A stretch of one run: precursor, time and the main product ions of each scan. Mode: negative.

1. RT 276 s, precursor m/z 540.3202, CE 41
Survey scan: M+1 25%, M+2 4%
256.2290 (110), 255.2270 (999), 224.0648 (66)

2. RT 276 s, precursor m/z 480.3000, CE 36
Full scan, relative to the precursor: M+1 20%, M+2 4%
256.2300 (149), 255.2264 (999), 224.0649 (83)

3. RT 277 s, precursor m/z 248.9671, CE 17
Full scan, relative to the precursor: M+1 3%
248.9663 (999), 184.9955 (11), 109.0258 (22)

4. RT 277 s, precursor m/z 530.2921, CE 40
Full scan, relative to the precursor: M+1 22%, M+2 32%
256.2290 (203), 255.2262 (999), 224.0626 (71)

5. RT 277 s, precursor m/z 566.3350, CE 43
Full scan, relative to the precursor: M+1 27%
284.2597 (158), 283.2572 (999), 282.2441 (99), 281.2413 (466), 224.0634 (178), 168.0384 (57), 152.9915 (62)

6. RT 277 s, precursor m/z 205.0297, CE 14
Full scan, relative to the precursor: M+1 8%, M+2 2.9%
179.0098 (48), 160.8227 (65), 144.0349 (96), 143.0261 (94), 137.9947 (45), 115.0363 (51), 113.0065 (59), 112.0092 (68), 111.0040 (999)

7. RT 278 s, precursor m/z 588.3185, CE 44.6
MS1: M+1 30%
571.4150 (68), 422.9713 (83), 373.9695 (73), 342.9863 (89), 307.2570 (91), 306.2447 (171), 306.2227 (74), 305.2408 (999), 305.2081 (160), 304.2311 (137), 303.2249 (616), 279.2287 (66), 265.2295 (72), 259.2353 (101), 242.0752 (106), 224.0635 (478), 168.0341 (87), 152.9903 (272)

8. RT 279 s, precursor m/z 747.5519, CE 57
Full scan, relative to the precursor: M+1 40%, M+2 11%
688.5413 (46), 666.3773 (41), 426.9842 (45), 408.9987 (41), 204.9788 (41), 168.0375 (999), 122.9813 (62)

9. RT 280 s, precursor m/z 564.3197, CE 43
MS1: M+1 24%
283.2561 (284), 282.2420 (86), 281.2407 (370), 280.2302 (179), 279.2253 (999), 242.0669 (49), 224.0622 (189), 168.0367 (64), 152.9911 (46)

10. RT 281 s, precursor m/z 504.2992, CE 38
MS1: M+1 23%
283.2564 (229), 282.2437 (93), 281.2405 (337), 280.2272 (138), 279.2259 (999), 242.0725 (43), 224.0632 (249), 168.0388 (90), 152.9908 (109)

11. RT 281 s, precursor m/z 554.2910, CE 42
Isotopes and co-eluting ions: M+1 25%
283.2574 (202), 282.2433 (99), 281.2414 (490), 280.2291 (242), 279.2263 (999), 269.2419 (88), 224.0631 (221), 168.0386 (65), 152.9915 (74)

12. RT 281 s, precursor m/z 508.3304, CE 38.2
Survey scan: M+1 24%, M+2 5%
284.2621 (210), 283.2573 (999), 224.0616 (58), 168.0374 (51), 152.9875 (40)

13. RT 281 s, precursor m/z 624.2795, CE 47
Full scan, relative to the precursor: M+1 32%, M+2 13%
342.0046 (54), 310.0537 (46), 257.2318 (77), 256.2294 (260), 255.2251 (999), 255.1836 (50), 242.0670 (40), 224.0642 (185), 196.0279 (62), 152.9902 (51), 130.0545 (51), 129.0511 (444), 128.9555 (229), 128.0056 (121), 108.8983 (104)

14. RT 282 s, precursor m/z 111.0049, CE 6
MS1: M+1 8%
111.0050 (999), 106.5747 (95), 106.5461 (348)

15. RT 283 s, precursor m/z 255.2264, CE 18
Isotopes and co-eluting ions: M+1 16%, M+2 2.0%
255.2258 (999), 235.0053 (35), 219.8374 (56), 215.0733 (41), 203.8239 (45), 201.8277 (194), 193.0109 (32), 176.0411 (35), 175.0367 (181), 174.9797 (51), 165.9793 (51), 156.8446 (50), 150.0090 (55), 149.0493 (65), 113.0150 (30), 111.0724 (51), 110.9914 (34), 108.8991 (42)

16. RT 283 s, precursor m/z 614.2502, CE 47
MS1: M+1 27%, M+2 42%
256.2269 (198), 255.2248 (999), 242.0755 (53), 224.0640 (136), 152.9907 (61), 120.9212 (71), 118.9256 (202), 118.9007 (46)

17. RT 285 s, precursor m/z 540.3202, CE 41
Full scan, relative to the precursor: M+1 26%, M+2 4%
256.2288 (219), 255.2268 (999), 224.0621 (89)

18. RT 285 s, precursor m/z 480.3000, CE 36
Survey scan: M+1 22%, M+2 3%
256.2304 (211), 255.2270 (999), 224.0624 (101)

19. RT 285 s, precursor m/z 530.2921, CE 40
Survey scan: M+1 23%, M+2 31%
256.2303 (179), 255.2272 (999), 224.0630 (90), 168.0384 (46)

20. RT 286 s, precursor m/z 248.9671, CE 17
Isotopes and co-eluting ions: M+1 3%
248.9670 (999), 210.9914 (9), 202.9866 (37), 125.9191 (44), 111.0053 (14)

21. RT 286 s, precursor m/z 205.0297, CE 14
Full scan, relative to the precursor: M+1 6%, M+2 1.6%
164.9889 (47), 143.0330 (100), 137.9864 (40), 111.0042 (999), 100.0446 (79)

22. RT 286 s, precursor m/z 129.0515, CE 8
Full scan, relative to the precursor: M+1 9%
126.3171 (999)

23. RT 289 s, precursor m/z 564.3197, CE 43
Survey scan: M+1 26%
283.2572 (216), 281.2419 (392), 280.2266 (114), 279.2264 (999), 224.0650 (161), 168.0399 (71), 152.9906 (41)

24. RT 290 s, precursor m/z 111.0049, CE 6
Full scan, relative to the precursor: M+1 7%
110.9833 (999)

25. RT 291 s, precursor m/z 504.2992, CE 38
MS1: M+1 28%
367.0029 (61), 318.0075 (44), 283.2573 (254), 282.2435 (113), 281.2407 (313), 281.2109 (67), 280.2289 (260), 279.2264 (999), 242.0711 (59), 227.1886 (68), 224.0602 (191), 220.0381 (47), 168.0340 (129), 164.0657 (45), 162.1478 (49), 152.9925 (58), 134.9794 (66), 104.9919 (46)

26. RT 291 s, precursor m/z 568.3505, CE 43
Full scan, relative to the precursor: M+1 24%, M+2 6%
315.2446 (89), 284.2581 (174), 283.2576 (999), 242.0674 (49), 224.0645 (170), 201.0024 (42), 169.0095 (95), 111.0052 (69)

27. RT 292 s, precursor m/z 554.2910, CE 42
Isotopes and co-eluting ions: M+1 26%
414.9949 (45), 283.2560 (245), 282.2421 (113), 281.2407 (458), 280.2280 (304), 279.2256 (999), 279.1821 (80), 270.2481 (51), 269.2397 (70), 242.0722 (50), 224.0635 (163), 168.0368 (71), 152.9837 (78)

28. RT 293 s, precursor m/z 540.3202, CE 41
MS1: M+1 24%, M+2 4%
257.2344 (47), 256.2297 (171), 255.2266 (999), 224.0631 (58), 168.0380 (42)

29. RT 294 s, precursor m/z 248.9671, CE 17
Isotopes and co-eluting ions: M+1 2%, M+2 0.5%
248.9667 (999), 204.9758 (7), 204.0055 (8), 119.0155 (17), 117.0768 (5), 114.9965 (10), 111.0027 (16)

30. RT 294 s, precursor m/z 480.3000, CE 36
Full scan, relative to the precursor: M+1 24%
256.2290 (211), 255.2262 (999), 224.0579 (65), 168.0397 (104)

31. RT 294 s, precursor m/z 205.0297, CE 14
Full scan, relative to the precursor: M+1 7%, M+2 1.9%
184.9911 (50), 177.0956 (54), 130.9931 (54), 125.8636 (41), 123.0006 (72), 114.0125 (48), 113.0068 (60), 112.0067 (56), 111.0053 (999), 101.0192 (93)

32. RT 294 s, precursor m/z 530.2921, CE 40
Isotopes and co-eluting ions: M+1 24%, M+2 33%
256.2295 (146), 255.2263 (999), 224.0635 (69), 168.0358 (47)

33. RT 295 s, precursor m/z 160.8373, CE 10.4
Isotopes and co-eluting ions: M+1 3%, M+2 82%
160.8385 (999), 157.0322 (151), 143.9922 (120), 132.0233 (133), 118.0250 (696), 116.9231 (298), 103.0854 (383), 103.0196 (309)

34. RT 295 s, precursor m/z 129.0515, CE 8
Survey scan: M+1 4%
129.0509 (999), 103.0566 (192)

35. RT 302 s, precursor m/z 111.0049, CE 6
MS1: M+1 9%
111.0053 (919), 110.9833 (999)

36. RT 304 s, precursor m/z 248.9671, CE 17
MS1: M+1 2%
248.9658 (999), 181.9944 (21), 169.0202 (8), 148.9971 (23), 147.9073 (43), 118.1077 (27), 116.9903 (20), 112.9360 (15)

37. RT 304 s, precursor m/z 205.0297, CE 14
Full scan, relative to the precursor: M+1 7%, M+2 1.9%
144.0344 (58), 143.0230 (41), 134.0569 (56), 112.0057 (295), 111.0049 (999), 108.9786 (62)

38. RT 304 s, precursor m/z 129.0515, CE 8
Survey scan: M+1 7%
129.0508 (999)

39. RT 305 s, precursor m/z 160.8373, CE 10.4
160.8373 (999), 144.8890 (399), 119.0409 (369), 118.0202 (393), 116.9149 (231)

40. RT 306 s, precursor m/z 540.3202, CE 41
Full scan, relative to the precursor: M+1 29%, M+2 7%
256.2275 (181), 255.2268 (999), 224.0641 (98), 224.0393 (54), 169.0079 (100), 168.0379 (62), 143.0299 (43), 111.0038 (92)

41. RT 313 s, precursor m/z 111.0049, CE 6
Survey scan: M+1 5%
111.0163 (191), 111.0048 (999)

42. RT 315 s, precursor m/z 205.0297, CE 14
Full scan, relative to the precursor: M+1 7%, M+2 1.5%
168.8774 (41), 144.9782 (52), 143.0305 (164), 125.8679 (59), 125.8494 (61), 111.0051 (999)

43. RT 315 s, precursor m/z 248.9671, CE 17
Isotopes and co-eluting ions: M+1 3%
248.9663 (999), 232.0574 (15), 228.9701 (17), 118.9759 (10), 116.9871 (34), 111.0060 (18)

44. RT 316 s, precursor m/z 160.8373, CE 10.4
160.8373 (999), 144.8978 (81), 118.0280 (186)

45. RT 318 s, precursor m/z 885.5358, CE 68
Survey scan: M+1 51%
305.2386 (114), 304.2317 (80), 303.2253 (225), 284.2602 (228), 283.2579 (999), 259.0165 (81), 242.0032 (58), 241.0048 (539), 222.9934 (92), 152.9898 (219)

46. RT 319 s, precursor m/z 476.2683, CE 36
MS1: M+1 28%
283.2561 (292), 282.2461 (59), 281.2429 (458), 280.2289 (175), 279.2263 (999), 255.2272 (49), 214.0455 (85), 196.0315 (247), 140.0086 (176)

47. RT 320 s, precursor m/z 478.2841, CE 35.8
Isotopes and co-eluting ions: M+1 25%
393.9887 (40), 284.2588 (222), 283.2584 (782), 282.2443 (186), 281.2406 (999), 279.2231 (55), 256.2326 (52), 255.2279 (272), 196.0324 (237), 156.8883 (47), 152.9953 (70), 142.0090 (53), 140.0070 (110), 127.1033 (57), 119.0156 (50), 108.9864 (45)

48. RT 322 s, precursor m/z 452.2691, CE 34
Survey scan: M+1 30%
363.9846 (43), 283.2550 (47), 256.2311 (266), 255.2273 (999), 202.0506 (84), 196.0337 (188), 195.9893 (50), 175.0361 (41), 169.0041 (42), 165.0486 (40), 152.9936 (59), 139.9996 (54), 139.0727 (52), 128.0209 (58), 111.0040 (59)

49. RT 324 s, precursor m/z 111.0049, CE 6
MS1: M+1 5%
111.0009 (999)

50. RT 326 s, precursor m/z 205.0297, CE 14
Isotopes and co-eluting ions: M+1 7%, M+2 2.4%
143.0319 (100), 130.9904 (64), 112.9878 (48), 112.0098 (50), 111.0052 (999)

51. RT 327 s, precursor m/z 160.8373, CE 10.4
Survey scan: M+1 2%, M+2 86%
160.8372 (999), 142.9129 (229), 118.0283 (216), 105.0418 (144)

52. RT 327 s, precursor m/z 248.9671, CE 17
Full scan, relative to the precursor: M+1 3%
248.9670 (999), 235.1281 (24), 230.9767 (13), 222.0366 (19), 202.9886 (31), 202.0007 (14), 177.8702 (34), 162.9285 (21), 162.8377 (20), 143.0429 (13), 138.9821 (21), 137.0554 (24), 136.9854 (19), 134.0434 (14), 133.0232 (29), 121.9152 (29), 119.0449 (61), 116.0544 (18)

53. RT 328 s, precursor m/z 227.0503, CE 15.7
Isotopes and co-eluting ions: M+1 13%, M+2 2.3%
183.0618 (195), 165.0559 (62), 160.9970 (50), 158.0095 (60), 147.0601 (332), 142.9876 (114), 140.0736 (75), 139.0724 (999), 137.9250 (46), 137.0559 (88), 131.0051 (112), 121.0627 (133), 116.0694 (93), 113.0595 (63), 113.0433 (47), 113.0211 (107), 112.0366 (90), 110.0216 (79)

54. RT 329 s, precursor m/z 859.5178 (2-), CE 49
862.5362 (94), 861.5342 (221), 581.2996 (99), 419.2484 (152), 315.0418 (61), 305.2422 (137), 297.0320 (113), 284.2591 (96), 283.2571 (747), 282.2451 (66), 281.2418 (332), 280.2300 (143), 279.2260 (999), 259.0170 (107), 255.2259 (144), 241.0058 (834), 222.9959 (159), 152.9919 (372)

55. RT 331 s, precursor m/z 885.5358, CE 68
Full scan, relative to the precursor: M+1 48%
492.9920 (48), 480.4969 (48), 380.0073 (40), 305.2416 (248), 304.2280 (74), 303.2238 (246), 285.2667 (61), 284.2611 (247), 283.2571 (999), 266.9703 (48), 259.0169 (64), 242.0066 (75), 241.0059 (562), 222.9961 (77), 206.9703 (42), 152.9923 (367)

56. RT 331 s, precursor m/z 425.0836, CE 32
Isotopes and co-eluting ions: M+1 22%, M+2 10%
405.9578 (75), 384.9737 (70), 300.9844 (62), 276.9121 (101), 264.9738 (59), 256.2284 (395), 255.2262 (999), 241.9959 (62), 229.0017 (62), 221.0856 (135), 194.0733 (85), 192.9923 (62), 178.9866 (118), 175.0395 (62), 171.0410 (112), 126.9012 (75), 113.0949 (118), 113.0661 (83)

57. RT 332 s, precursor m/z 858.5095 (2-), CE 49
861.5363 (217), 581.2969 (131), 419.2356 (124), 305.2422 (142), 303.2296 (107), 297.0318 (240), 283.2572 (800), 281.2426 (244), 280.2275 (61), 279.2262 (945), 255.2268 (231), 241.0063 (999), 222.9971 (147), 222.9771 (71), 220.9786 (64), 152.9912 (259), 148.9967 (66), 102.9532 (75)

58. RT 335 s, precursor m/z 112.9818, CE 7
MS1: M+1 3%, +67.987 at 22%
112.9816 (999)

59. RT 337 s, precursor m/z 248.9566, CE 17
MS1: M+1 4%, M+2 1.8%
182.9869 (86), 154.9578 (82), 152.9876 (107), 145.0823 (90), 113.9850 (277), 112.9814 (999), 108.9867 (154)

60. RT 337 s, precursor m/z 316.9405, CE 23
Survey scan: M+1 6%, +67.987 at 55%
112.9822 (999)

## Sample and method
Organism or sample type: Homo sapiens
Mass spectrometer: Agilent 6550 QTOF
This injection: material: follicular fluid; method: HILIC negative mode; fertility status: Control; sample source: Follicular fluid
Study: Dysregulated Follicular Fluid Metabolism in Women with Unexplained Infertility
